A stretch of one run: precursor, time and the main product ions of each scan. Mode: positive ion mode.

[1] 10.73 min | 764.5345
m/e, abundance
158.9657, 0.008
226.9546, 0.018
342.2227, 0.005
351.2330, 0.006
380.2547, 0.008
389.2572, 0.006
409.2723, 0.009
409.7770, 0.007
438.2926, 0.013
438.8000, 0.009
447.2972, 0.011
467.3134, 0.014
467.8159, 0.007
496.3379, 0.009
525.3564, 0.012
525.8581, 0.005
554.3736, 0.010
628.7703, 0.014
629.0982, 0.010
629.4281, 0.009
629.7714, 0.005
679.4655, 0.007
699.4971, 0.013
737.5075, 0.009
744.8546, 0.012
745.1876, 0.017
745.5217, 0.009
764.5353, 1.000

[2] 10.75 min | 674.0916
m/e, abundance
129.9895, 0.043
158.9664, 0.043
226.9523, 0.050
265.9662, 0.092
365.1432, 0.020
628.7677, 0.749
629.1032, 1.000
629.2995, 0.033
629.4371, 0.564
629.7701, 0.319
630.1019, 0.074
630.4362, 0.031
648.1143, 0.054
648.4488, 0.052
648.7766, 0.025
649.1202, 0.030
671.4497, 0.076
671.7821, 0.032
672.1228, 0.580
672.3793, 0.022
672.4589, 0.606

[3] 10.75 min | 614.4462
m/e, abundance
87.0451, 0.402
99.0802, 0.148
108.0874, 0.682
115.0775, 0.318
117.0928, 0.256
137.1070, 0.208
157.1242, 0.389
166.1292, 0.152
175.1321, 0.363
177.1226, 0.163
216.9260, 0.320
226.9514, 0.214
233.1773, 0.226
255.1602, 0.163
307.3140, 1.000
308.2988, 0.495
309.3012, 0.236
380.2494, 0.171
389.2518, 0.450
429.2864, 0.185
447.2953, 0.350
448.3070, 0.159
496.3344, 0.155
505.3427, 0.492
563.3816, 0.444
611.4332, 0.137
612.4354, 0.234
612.9271, 0.249

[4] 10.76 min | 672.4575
m/e, abundance
129.9904, 0.030
158.9665, 0.040
197.9770, 0.022
226.9532, 0.076
265.9652, 0.071
628.6299, 0.023
628.6909, 0.041
628.7667, 0.945
629.0248, 0.022
629.1030, 1.000
629.4359, 0.483
629.7675, 0.265
630.1049, 0.058
647.4397, 0.039
647.7715, 0.023
648.1168, 0.111
648.4450, 0.100
648.7776, 0.032
669.4703, 0.021
670.4697, 0.035
672.4567, 0.584

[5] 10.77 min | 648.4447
m/e, abundance
337.1096, 0.028
628.7672, 1.000
629.1017, 0.838
629.4366, 0.466
629.7716, 0.194
630.1057, 0.037
648.4495, 0.219

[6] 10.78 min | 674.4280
m/e, abundance
90.9792, 0.026
129.9883, 0.068
158.9671, 0.060
197.9780, 0.031
226.9540, 0.105
265.9653, 0.095
287.1494, 0.037
331.2075, 0.023
345.1937, 0.024
365.1416, 0.037
628.7674, 0.859
629.1028, 0.961
629.4368, 0.604
629.7712, 0.259
630.1073, 0.102
630.4394, 0.026
647.7777, 0.030
648.1191, 0.103
648.4532, 0.130
648.7839, 0.068
649.1195, 0.025
671.4510, 0.052
671.7863, 0.061
671.9702, 0.023
672.1230, 1.000
672.3801, 0.027
672.4590, 0.925
672.7908, 0.765

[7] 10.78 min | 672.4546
m/e, abundance
90.9756, 0.026
129.9895, 0.042
158.9671, 0.042
216.9249, 0.021
226.9539, 0.112
265.9642, 0.091
628.7010, 0.031
628.7688, 0.834
629.0363, 0.036
629.1033, 1.000
629.4360, 0.624
629.7670, 0.206
630.1047, 0.085
647.4531, 0.038
647.7827, 0.046
648.1136, 0.255
648.4474, 0.161
648.7828, 0.101
649.1208, 0.039
649.4606, 0.027
670.4669, 0.034
672.4576, 0.925

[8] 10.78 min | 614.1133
m/e, abundance
87.0466, 0.218
99.0798, 0.139
108.0872, 0.616
115.0756, 0.262
117.0926, 0.158
137.1093, 0.229
157.1234, 0.254
158.9662, 0.149
175.1358, 0.148
216.9251, 0.212
226.9541, 0.153
233.1769, 0.252
291.2169, 0.106
307.3127, 1.000
308.2975, 0.545
313.2037, 0.109
327.2313, 0.116
331.2165, 0.115
371.2518, 0.131
389.2567, 0.293
447.2926, 0.300
487.3335, 0.134
505.3375, 0.222
506.3320, 0.103
563.3806, 0.300
603.4300, 0.148
611.5186, 0.160
612.4147, 0.247

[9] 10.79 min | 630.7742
m/e, abundance
628.7670, 0.974
629.1015, 1.000

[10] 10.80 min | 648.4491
m/e, abundance
337.1075, 0.032
628.7682, 1.000
629.1026, 0.844
629.4375, 0.452
629.7689, 0.183
630.1045, 0.039
648.4492, 0.708

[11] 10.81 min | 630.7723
m/e, abundance
628.7676, 0.982
629.1022, 1.000

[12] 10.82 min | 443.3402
m/e, abundance
90.9762, 0.041
129.9893, 0.076
179.0690, 0.051
287.1032, 0.032
315.1040, 0.057
389.1765, 0.040
443.3391, 1.000

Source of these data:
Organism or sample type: Homo sapiens
MS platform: impact
Run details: method: C18 RP-UHPLC, positive mode, Bruker Maxis Impact; material: Stool
Study: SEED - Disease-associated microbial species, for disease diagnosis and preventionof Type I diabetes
